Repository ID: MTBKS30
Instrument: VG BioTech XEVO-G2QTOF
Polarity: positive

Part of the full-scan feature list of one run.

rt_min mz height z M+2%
11.18 124.089 2.1e2 - -
11.18 231.101 1.6e2 - -
11.18 334.052 1.1e2 - -
11.19 254.154 3.1e2 - -
11.19 158.119 2.0e2 - -
11.19 605.405 1.4e2 - -
11.19 241.163 1.4e2 - -
11.19 189.963 1.1e2 - -
11.20 153.142 3.2e2 - -
11.20 70.065 2.3e2 - -
11.20 279.235 1.7e2 - -
11.20 628.494 1.5e2 - -
11.20 198.184 1.1e2 - -
11.22 200.165 3.3e2 - -
11.22 517.354 2.7e2 - -
11.22 540.458 1.6e2 - -
11.22 353.214 1.4e2 - -
11.23 565.150 2.5e2 - -
11.23 501.097 1.9e2 - -
11.23 251.186 1.5e2 - -
11.24 228.194 4.2e2 - -
11.24 226.180 4.0e2 - -
11.24 473.315 3.3e2 - -
11.24 235.132 1.6e2 - -
11.24 693.462 1.2e2 - -
11.25 235.180 3.4e2 - -
11.25 149.024 2.2e2 - -
11.25 102.073 2.0e2 - -
11.25 425.153 1.4e2 - -
11.26 385.273 1.9e2 - -
11.27 234.958 2.0e2 - -
11.27 267.269 1.4e2 - -
11.27 187.130 1.3e2 - -
11.28 339.340 4.1e2 - -
11.28 179.065 1.2e2 - -
11.32 419.314 1.3e2 - -
11.33 142.096 3.3e2 - -
11.33 354.411 2.6e2 - -
11.33 235.184 2.4e2 - -
11.33 351.191 2.0e2 - -
11.33 158.122 2.0e2 - -
11.33 186.977 1.3e2 - -
11.34 136.020 2.9e2 - -
11.34 279.093 2.3e2 - -
11.34 525.202 1.8e2 - -
11.34 409.162 1.6e2 - -
11.34 281.299 1.4e2 - -
11.34 172.153 1.2e2 - -
11.34 231.099 1.1e2 - -
11.35 111.020 4.3e2 - -
11.35 184.131 4.0e2 - -
11.35 289.143 3.9e2 - -
11.35 129.109 3.0e2 - -
11.35 158.116 3.0e2 - -
11.35 569.363 1.6e2 - -
11.35 60.045 1.6e2 - -
11.35 431.183 1.4e2 - -
11.36 200.126 2.8e2 - -
11.36 170.097 2.8e2 - -
11.36 565.157 2.4e2 - -
11.36 525.238 1.9e2 - -
11.36 234.963 1.5e2 - -
11.36 353.206 1.2e2 - -
11.37 130.158 4.1e2 - -
11.37 275.126 1.3e2 - -
11.37 610.192 1.2e2 - -
11.37 425.165 1.2e2 - -
11.38 202.174 4.0e2 - -
11.38 236.959 2.1e2 - -
11.40 606.296 4.1e2 - -
11.41 100.078 1.7e2 - -
11.41 610.183 1.6e2 - -
11.44 112.019 1.8e2 - -
11.45 200.163 3.0e2 - -
11.45 102.090 1.4e2 - -
11.46 565.152 3.0e2 - -
11.46 354.410 2.8e2 - -
11.46 142.100 1.9e2 - -
11.46 413.187 1.4e2 - -
11.46 246.116 1.3e2 - -
11.46 385.186 1.1e2 - -
11.47 187.126 2.5e2 - -
11.47 429.175 1.2e2 - -
11.47 297.244 1.1e2 - -
11.49 167.035 3.8e2 - -
11.49 985.639 2.6e2 1 -
11.49 339.346 1.6e2 - -
11.49 279.229 1.6e2 - -
11.49 191.959 1.2e2 - -
11.50 942.617 3.5e2 - -
11.50 526.320 1.3e2 - -
11.50 129.063 1.2e2 - -
11.52 371.316 3.5e2 - -
11.52 513.300 3.1e2 - -
11.52 490.798 2.6e2 - -
11.52 279.152 2.3e2 - -
11.52 534.318 2.1e2 2 -
11.52 788.611 1.8e2 - -
11.52 556.327 1.7e2 - -
11.52 381.168 1.5e2 - -
11.53 100.075 2.6e2 - -
11.53 399.189 2.4e2 - -
11.53 512.298 2.3e2 2 -
11.53 251.186 1.9e2 - -
11.53 468.272 1.8e2 - -
11.53 129.106 1.3e2 - -
11.54 941.603 3.0e2 - -
11.54 409.271 2.9e2 - -
11.54 744.594 2.9e2 - -
11.54 855.577 2.2e2 - -
11.54 810.523 1.9e2 - -
11.54 512.806 1.8e2 - -
11.54 701.553 1.1e2 - -
11.57 130.160 4.0e2 - -
11.57 490.288 4.0e2 - -
11.57 143.125 3.9e2 - -
11.57 678.468 3.7e2 1 -
11.57 225.169 3.1e2 - -
11.57 112.017 2.2e2 - -
11.57 832.638 1.6e2 - -
11.57 658.535 1.2e2 - -
11.58 568.484 3.9e2 - -
11.58 721.506 3.4e2 - -
11.58 590.425 3.1e2 - -
11.58 634.429 2.2e2 - -
11.58 631.109 1.6e2 - -
11.58 480.330 1.4e2 - -
11.58 700.583 1.2e2 - -
11.60 546.382 3.7e2 1 -
11.60 656.525 2.5e2 - -
11.60 635.422 1.9e2 - -
11.60 524.438 1.9e2 - -
11.60 480.421 1.4e2 - -
11.60 556.340 1.3e2 - -
11.60 943.612 1.1e2 - -
11.61 612.495 3.1e2 - -
11.61 568.465 2.0e2 - -
11.61 354.405 2.0e2 - -
11.61 590.403 2.0e2 - -
11.61 415.187 1.6e2 - -
11.61 240.160 2.5e2 - -
11.61 136.021 2.4e2 - -
11.61 365.173 2.2e2 - -
11.61 182.188 1.7e2 - -
11.61 591.397 1.4e2 - -
11.61 613.514 1.4e2 - -
11.61 187.123 1.4e2 - -
11.62 353.204 2.7e2 - -
11.62 198.149 2.3e2 - -
11.62 525.235 2.2e2 - -
11.62 458.325 1.6e2 - -
11.62 469.275 1.4e2 - -
11.62 414.312 1.1e2 - -
11.63 187.131 2.0e2 - -
11.63 184.985 1.8e2 - -
11.63 422.300 1.6e2 - -
11.63 811.570 1.4e2 - -
11.63 524.467 1.3e2 - -
11.63 140.105 1.2e2 - -
11.64 202.180 4.2e2 - -
11.64 425.160 2.4e2 - -
11.64 337.211 1.7e2 - -
11.64 354.417 1.7e2 - -
11.64 132.136 1.4e2 - -
11.64 369.206 1.3e2 - -
11.64 744.581 1.2e2 - -
11.64 767.509 1.2e2 - -
11.65 363.155 2.7e2 - -
11.65 225.167 2.6e2 - -
11.65 146.984 2.6e2 - -
11.65 722.500 2.3e2 - -
11.65 236.960 2.2e2 - -
11.65 381.169 2.1e2 - -
11.65 854.580 1.8e2 - -
11.66 122.925 2.1e2 - -
11.67 589.419 2.5e2 - -
11.67 70.065 1.7e2 - -
11.67 251.181 1.5e2 - -
11.67 723.476 1.1e2 - -
11.67 289.148 3.3e2 - -
11.67 766.512 2.3e2 - -
11.67 129.065 1.7e2 - -
11.67 187.134 1.3e2 - -
11.68 184.131 2.1e2 - -
11.68 420.309 1.3e2 - -
11.68 420.326 1.1e2 - -
11.71 146.980 3.9e2 - -
11.71 353.207 3.5e2 - -
11.72 349.174 3.5e2 - -
11.72 236.142 3.3e2 - -
11.72 251.188 2.0e2 - -
11.72 336.207 1.8e2 - -
11.72 189.963 1.5e2 - -
11.72 385.198 1.2e2 - -
11.73 200.129 3.5e2 - -
11.73 381.164 2.3e2 - -
11.73 399.198 1.9e2 - -
11.73 809.557 1.8e2 - -
11.73 363.161 1.6e2 - -
11.75 233.078 3.6e2 - -
